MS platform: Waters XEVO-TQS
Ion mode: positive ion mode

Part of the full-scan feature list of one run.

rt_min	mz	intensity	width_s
0.10	85.075	3.0e6	6
0.10	183.067	2.5e6	7
0.12	117.461	3.3e6	8
0.17	116.117	3.2e6	5
0.18	142.295	3.6e6	8
0.18	143.896	3.6e6	11
0.22	300.644	3.0e6	7
0.22	145.112	2.9e6	7
0.23	145.176	3.8e6	16
0.25	129.750	3.7e6	20
0.25	198.620	3.5e6	9
0.25	181.723	3.4e6	10
0.25	133.143	3.3e6	17
0.25	162.265	3.2e6	5
0.25	114.837	3.1e6	9
0.27	300.900	3.8e6	10
0.28	183.451	3.6e6	5
0.28	60.561	3.2e6	8
0.28	130.006	3.1e6	10
0.30	84.755	3.8e6	9
0.30	96.276	3.6e6	28
0.30	88.019	3.2e6	5
0.32	199.068	3.5e6	19
0.32	165.273	3.2e6	14
0.32	117.589	3.2e6	15
0.33	181.787	3.7e6	17
0.33	179.290	3.5e6	12
0.35	163.417	3.7e6	12
0.37	60.497	3.7e6	17
0.37	198.684	3.6e6	8
0.37	129.686	3.6e6	8
0.38	123.606	3.7e6	30
0.38	150.040	3.6e6	10
0.38	102.036	3.5e6	13
0.38	145.112	3.2e6	8
0.38	177.818	3.2e6	9
0.40	181.659	3.4e6	13
0.40	132.567	3.3e6	6
0.40	140.567	3.2e6	14
0.40	144.024	3.2e6	5
